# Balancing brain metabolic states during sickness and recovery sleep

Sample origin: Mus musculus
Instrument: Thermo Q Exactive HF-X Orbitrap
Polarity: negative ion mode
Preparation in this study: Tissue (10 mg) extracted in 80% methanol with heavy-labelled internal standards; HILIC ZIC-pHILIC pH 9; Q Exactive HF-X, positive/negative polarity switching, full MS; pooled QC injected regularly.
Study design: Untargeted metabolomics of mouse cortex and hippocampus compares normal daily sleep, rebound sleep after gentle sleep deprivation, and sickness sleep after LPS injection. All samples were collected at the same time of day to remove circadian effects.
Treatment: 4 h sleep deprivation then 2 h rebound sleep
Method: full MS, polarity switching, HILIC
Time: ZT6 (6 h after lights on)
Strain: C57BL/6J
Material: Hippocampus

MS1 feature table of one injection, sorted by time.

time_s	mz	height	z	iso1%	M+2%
495	115.003	1.9e6	-	-	-
495	76.970	7.5e5	-	-	-
495	230.067	3.4e5	-	-	-
496	87.045	3.4e6	-	-	-
497	138.019	3.7e6	-	-	-
497	190.036	1.0e6	-	-	-
498	174.957	3.8e6	-	-	-
498	219.175	3.4e6	-	-	-
498	129.092	2.6e6	-	-	-
498	156.946	1.4e6	-	-	-
498	234.923	5.7e5	-	-	-
498	372.031	4.5e5	-	-	-
498	356.976	3.7e5	-	-	-
499	87.045	3.3e6	-	-	-
499	373.039	2.2e6	1	28	72
499	89.024	1.7e6	-	-	-
499	365.036	1.1e6	-	-	-
499	423.095	8.0e5	1	27	-
499	288.120	7.8e5	-	-	-
499	175.017	6.8e5	-	-	-
499	386.112	6.4e5	1	25	-
499	83.014	4.8e5	-	-	-
499	278.998	4.6e5	-	-	-
499	350.989	3.5e5	-	-	-
500	118.051	4.1e6	-	-	-
500	175.030	1.5e6	-	-	-
500	71.014	1.2e6	-	-	-
500	350.931	1.1e6	-	-	-
500	88.012	7.7e5	-	-	-
500	362.103	5.8e5	-	-	-
500	234.991	5.3e5	-	-	-
500	239.077	3.4e5	-	-	-
502	175.028	4.0e6	-	-	-
502	175.005	3.0e6	1	8	-
502	175.042	2.5e6	-	-	-
502	421.079	1.6e6	1	14	-
502	253.002	1.5e6	-	-	-
502	348.933	1.2e6	-	-	-
502	175.018	1.2e6	-	-	-
502	393.048	1.2e6	1	16	-
502	175.033	9.1e5	-	-	-
502	572.080	5.5e5	-	-	-
502	175.035	5.4e5	-	-	-
502	420.083	3.8e5	-	-	-
502	389.012	3.8e5	-	-	-
502	263.071	3.7e5	-	-	-
503	350.049	1.7e6	-	-	-
503	322.021	7.6e5	-	-	-
503	437.020	7.1e5	-	-	-
503	257.007	4.5e5	-	-	-
503	392.052	4.1e5	-	-	-
503	217.003	3.5e5	-	-	-
504	101.061	4.3e6	-	-	-
504	358.046	4.0e6	1	13	49
504	143.108	3.3e6	-	-	-
504	126.003	1.9e6	-	-	-
504	135.030	1.6e6	-	-	-
504	335.095	1.3e6	-	-	-
504	123.061	1.2e6	-	-	-
504	201.021	6.4e5	-	-	-
504	321.013	5.6e5	-	-	-
505	271.004	1.6e6	-	-	-
505	299.053	7.5e5	-	-	-
505	175.701	6.1e5	-	-	-
505	174.352	6.0e5	-	-	-
505	233.155	4.1e5	-	-	-
506	121.029	4.1e6	-	-	-
506	113.024	1.8e6	-	-	-
506	101.024	1.5e6	-	-	-
506	175.032	1.4e6	-	-	-
506	175.016	1.0e6	-	-	-
506	301.043	9.7e5	-	-	-
506	151.040	7.2e5	-	-	-
506	127.003	5.0e5	-	-	-
506	131.035	3.8e5	-	-	-
506	93.018	3.7e5	-	-	-
507	171.006	2.2e6	-	-	-
507	78.959	7.9e5	-	-	-
509	121.029	4.7e6	-	-	-
509	93.034	4.1e6	-	-	-
509	124.004	2.8e6	-	-	-
509	302.035	5.4e5	-	-	-
509	86.975	3.8e5	-	-	-
511	124.003	1.6e6	-	-	-
511	624.066	1.4e6	-	-	-
511	363.074	7.9e5	-	-	-
512	106.981	9.8e5	-	-	-
512	749.081	9.5e5	1	21	34
512	123.983	8.4e5	-	-	-
512	874.096	8.4e5	-	-	-
512	134.047	4.8e5	-	-	-
512	250.145	4.2e5	-	-	-
512	80.965	4.0e5	-	-	-
513	81.953	1.0e6	-	-	-
513	250.021	9.3e5	-	-	-
513	876.093	4.3e5	-	-	-
515	125.004	3.2e6	-	-	-
515	111.947	2.6e6	-	-	-
515	123.606	1.0e6	-	-	-
515	124.410	1.0e6	-	-	-
515	374.036	6.1e5	-	-	-
515	756.154	5.7e5	1	34	-
515	126.000	4.8e5	-	-	-
515	626.062	3.9e5	-	-	-
515	169.087	3.9e5	-	-	-
516	506.125	2.3e6	1	12	-
516	631.140	1.2e6	1	17	-
516	302.101	4.6e5	-	-	-
517	78.959	3.6e6	-	-	-
517	130.062	3.5e6	-	-	-
517	96.969	2.2e6	-	-	-
517	152.996	2.1e6	-	-	-
517	242.080	1.9e6	-	-	-
517	181.027	1.8e6	-	-	-
517	130.050	1.1e6	-	-	-
517	428.109	8.8e5	-	-	-
517	167.011	5.9e5	-	-	-
517	213.017	4.4e5	-	-	-
517	316.034	4.1e5	-	-	-
517	231.098	3.5e5	-	-	-
518	124.019	4.6e6	-	-	-
518	124.010	3.9e6	-	-	-
518	143.108	3.2e6	-	-	-
518	230.019	6.8e5	-	-	-
518	254.034	4.2e5	-	-	-
519	304.071	3.3e6	1	10	6
519	112.051	1.9e6	-	-	-
519	119.035	4.2e5	-	-	-
519	143.035	4.2e5	-	-	-
519	103.999	4.1e5	-	-	-
519	630.121	3.4e5	-	-	-
521	113.024	1.9e6	-	-	-
521	89.024	1.9e6	-	-	-
521	179.056	1.9e6	-	-	-
521	71.014	1.4e6	-	-	-
522	93.034	3.7e6	-	-	-
522	471.070	3.6e6	1	14	4
522	195.051	2.6e6	1	9	-
522	367.105	1.2e6	-	-	-
522	386.146	6.1e5	-	-	-
522	255.077	4.3e5	-	-	-
522	134.046	3.9e5	-	-	-
523	125.018	1.1e6	-	-	-
523	143.035	4.5e5	-	-	-
524	310.125	4.5e6	1	10	-
524	202.072	1.8e6	-	-	-
524	346.041	1.5e6	-	-	-
524	237.124	9.9e5	-	-	-
525	130.074	1.7e6	-	-	-
525	130.049	1.4e6	-	-	-
525	96.020	1.1e6	-	-	-
525	92.047	9.5e5	-	-	-
525	283.113	6.0e5	-	-	-
525	523.270	5.2e5	-	-	-
525	97.028	3.5e5	-	-	-
526	392.201	3.5e6	1	11	-
526	131.059	2.4e6	-	-	-
526	608.195	1.9e6	1	19	-
526	174.956	1.9e6	-	-	-
526	477.125	1.8e6	1	14	-
526	739.265	7.1e5	-	-	-
526	654.341	6.3e5	-	-	-
526	341.150	5.8e5	-	-	-
526	262.129	3.6e5	-	-	-
527	86.515	3.1e6	-	-	-
527	86.516	2.4e6	-	-	-
527	331.555	3.8e5	-	-	-
528	693.119	3.9e6	1	20	11
528	86.766	3.4e5	-	-	-
529	87.009	3.1e6	-	-	-
529	346.072	7.6e5	-	-	-
529	253.130	6.2e5	-	-	-
529	346.007	4.8e5	-	-	-
529	242.055	4.5e5	-	-	-
529	130.066	4.3e5	-	-	-
529	249.055	4.2e5	-	-	-
531	129.019	4.4e6	-	-	-
531	88.042	1.3e6	-	-	-
531	126.031	4.6e5	-	-	-
531	106.041	4.2e5	-	-	-
531	116.928	3.8e5	-	-	-
532	153.036	1.0e6	-	-	-
532	458.048	6.1e5	-	-	-
532	108.012	5.5e5	-	-	-
532	793.172	4.8e5	-	-	-
532	215.115	3.8e5	-	-	-
533	157.123	4.7e6	-	-	-
533	101.061	4.3e6	-	-	-
533	121.029	4.0e6	-	-	-
533	653.140	2.9e6	1	21	-
533	160.007	4.3e5	-	-	-
533	174.899	4.1e5	-	-	-
534	93.034	4.0e6	-	-	-
534	147.030	3.9e6	-	-	-
534	76.520	2.8e6	-	-	-
534	143.046	8.4e5	-	-	-
535	306.118	2.1e6	-	-	-
535	418.069	9.3e5	-	-	-
535	302.099	5.2e5	-	-	-
535	306.048	3.4e5	-	-	-
536	153.532	2.4e6	-	-	-
536	145.051	5.6e5	-	-	-
536	304.523	3.9e5	-	-	-
536	307.642	3.7e5	-	-	-
537	121.029	4.0e6	-	-	-
537	76.520	4.0e6	-	-	-
537	613.160	3.9e6	1	25	7
537	307.074	3.5e6	-	-	-
537	76.521	3.4e6	-	-	-
537	78.959	3.3e6	-	-	-
537	288.066	2.4e6	1	11	-
537	188.056	2.4e6	-	-	-
537	254.078	2.3e6	1	10	-
537	102.056	1.5e6	-	-	-
537	210.088	1.4e6	-	-	-
537	228.099	1.3e6	1	16	-
537	143.046	1.1e6	-	-	-
537	177.034	8.9e5	-	-	-
537	431.091	8.7e5	-	-	-
537	129.541	7.6e5	-	-	-
537	135.541	6.4e5	-	-	-
537	260.089	6.3e5	-	-	-
537	286.060	5.9e5	-	-	-
537	153.033	5.7e5	-	-	-
537	99.045	5.0e5	-	-	-
537	153.067	4.9e5	-	-	-
537	76.771	4.6e5	-	-	-
537	408.011	4.6e5	-	-	-
537	197.057	4.2e5	-	-	-
537	179.046	3.7e5	-	-	-
537	76.771	3.7e5	-	-	-
537	257.054	3.6e5	-	-	-
537	482.040	3.6e5	-	-	-
538	138.020	3.7e6	-	-	-
538	80.975	2.8e6	-	-	-
538	145.058	2.3e6	-	-	-
538	145.075	1.9e6	-	-	-
538	218.067	1.6e6	-	-	-
538	160.007	9.7e5	-	-	-
538	969.187	9.3e5	1	45	-
538	125.035	8.6e5	-	-	-
538	388.058	7.1e5	-	-	-
538	145.052	5.5e5	-	-	-
540	87.045	3.1e6	-	-	-
540	101.072	1.3e6	-	-	-
540	306.090	8.1e5	-	-	-
540	808.172	5.2e5	-	-	-
540	227.044	4.9e5	-	-	-
540	324.093	4.4e5	-	-	-
540	281.045	3.9e5	-	-	-
540	167.044	3.8e5	-	-	-
541	291.131	1.4e6	-	-	-
541	121.041	1.2e6	-	-	-
541	125.035	8.6e5	-	-	-
541	107.025	4.9e5	-	-	-
541	109.041	4.3e5	-	-	-
541	84.045	3.7e5	-	-	-
542	172.901	4.7e5	-	-	-
542	145.572	3.8e5	-	-	-
543	101.061	4.2e6	1	10	-
543	146.030	2.4e6	-	-	-
543	145.066	1.9e6	1	13	107
543	145.047	1.1e6	-	-	-
543	145.067	7.7e5	-	-	-
543	146.076	6.8e5	-	-	-
543	487.178	6.6e5	-	-	-
543	292.115	4.4e5	-	-	-
543	145.070	4.4e5	-	-	-
543	145.071	4.3e5	-	-	-
543	86.025	4.0e5	-	-	-
544	146.041	4.6e6	-	-	-
544	143.108	3.4e6	-	-	-
544	131.046	3.3e6	-	-	-
544	146.060	3.2e6	-	-	-
544	146.051	2.4e6	-	-	-
544	84.009	1.9e6	-	-	-
544	146.054	1.7e6	-	-	-
544	328.058	1.3e6	-	-	-
544	145.533	1.2e6	-	-	-
544	146.561	1.1e6	-	-	-
544	809.155	3.9e5	-	-	-
545	144.067	1.1e6	-	-	-
545	168.028	7.1e5	-	-	-
545	170.046	3.8e5	-	-	-
545	113.035	3.4e5	-	-	-
546	488.162	4.5e6	1	19	-
546	147.043	4.1e6	1	6	-
546	293.099	2.3e6	-	-	-
546	231.062	1.5e6	-	-	-
546	263.009	7.3e5	-	-	-
546	100.040	4.6e5	-	-	-
546	131.001	4.5e5	-	-	-
546	250.019	4.0e5	-	-	-
546	351.014	3.5e5	-	-	-
547	174.040	3.3e6	-	-	-
547	315.081	2.5e6	-	-	-
547	357.133	6.1e5	-	-	-
547	331.055	4.8e5	-	-	-
547	129.032	4.1e5	-	-	-
548	96.970	2.7e6	-	-	-
548	365.135	9.9e5	-	-	-
548	349.018	9.4e5	-	-	-
548	245.971	5.5e5	-	-	-
548	107.066	3.6e5	-	-	-
550	175.025	3.5e6	1	7	-
550	182.059	2.4e6	-	-	-
550	175.044	1.6e6	-	-	-
550	250.010	7.1e5	-	-	-
550	321.130	4.7e5	-	-	-
551	423.091	3.9e6	1	11	-
551	329.112	1.8e6	-	-	-
551	261.073	1.4e6	-	-	-
551	204.051	9.4e5	-	-	-
551	292.062	6.6e5	-	-	-
551	388.058	6.0e5	-	-	-
551	254.698	5.7e5	-	-	-
551	251.973	5.2e5	-	-	-
551	343.057	4.3e5	-	-	-
551	71.014	3.7e5	-	-	-
551	766.108	3.5e5	-	-	-
552	158.952	4.1e6	-	-	-
552	132.030	1.6e6	-	-	-
552	174.058	1.1e6	-	-	-
552	411.094	7.5e5	-	-	-
552	184.938	5.4e5	-	-	-
552	236.929	4.0e5	-	-	-
553	115.076	4.6e6	-	-	-
553	93.034	3.5e6	-	-	-
553	346.022	9.4e5	-	-	-
553	382.550	6.4e5	-	-	-
553	611.071	3.7e5	-	-	-
554	264.040	3.6e6	1	8	-
554	114.019	3.0e6	-	-	-
554	178.054	2.4e6	-	-	-
554	95.962	1.6e6	-	-	-
554	428.004	9.9e5	-	-	-
554	82.979	6.6e5	-	-	-
554	154.027	3.4e5	-	-	-
555	122.985	2.2e6	-	-	-
555	152.012	2.0e6	-	-	-
555	204.913	1.4e6	-	-	-
555	286.895	1.1e6	-	-	-
555	244.938	1.0e6	-	-	-
555	98.025	7.7e5	-	-	-
555	180.900	7.5e5	-	-	-
555	168.043	4.3e5	-	-	-
556	138.019	3.9e6	-	-	-
556	222.923	3.4e6	-	-	-
556	282.890	4.1e5	-	-	-
557	143.107	3.3e6	-	-	-
557	439.088	1.1e6	-	-	-
557	152.996	4.6e5	-	-	-
558	160.061	2.9e6	1	9	-
558	173.999	2.3e6	-	-	-
558	174.031	2.2e6	-	-	-
558	357.106	7.4e5	-	-	-
558	343.091	5.4e5	-	-	-
558	143.071	4.7e5	-	-	-
558	133.061	3.8e5	-	-	-
560	296.030	1.7e6	-	-	-
560	532.154	7.9e5	-	-	-
560	84.045	6.1e5	-	-	-
560	94.038	4.4e5	-	-	-
561	86.517	2.5e6	-	-	-
561	174.711	2.0e6	-	-	-
561	173.374	1.9e6	2	23	-
561	177.048	1.5e6	-	-	-
561	397.114	6.9e5	-	-	-
561	140.012	6.6e5	-	-	-
561	196.022	5.6e5	-	-	-
561	207.102	4.1e5	-	-	-
561	72.009	3.4e5	-	-	-
562	137.040	3.2e6	-	-	-
562	389.096	2.4e6	1	19	-
562	429.104	1.3e6	-	-	-
562	572.162	7.2e5	-	-	-
562	108.042	5.9e5	-	-	-
562	96.993	5.5e5	-	-	-
562	171.103	4.4e5	-	-	-
562	88.047	3.6e5	-	-	-
563	74.025	2.8e6	-	-	-
563	174.027	2.4e6	-	-	-
563	174.055	1.7e6	-	-	-
563	133.027	6.4e5	-	-	-
564	225.099	4.4e6	1	14	-
564	174.048	3.9e6	-	-	-
564	93.034	3.7e6	-	-	-
564	273.038	1.8e6	-	-	-
564	411.078	1.1e6	-	-	-
564	205.960	7.6e5	-	-	-
564	132.035	6.0e5	-	-	-
564	557.080	5.2e5	-	-	-
564	362.998	4.3e5	-	-	-
564	307.114	4.3e5	-	-	-
564	159.030	3.9e5	-	-	-
565	171.006	3.9e6	-	-	-
565	371.071	1.5e6	-	-	-
565	156.946	1.5e6	-	-	-
565	320.987	6.8e5	-	-	-
565	76.970	6.5e5	-	-	-
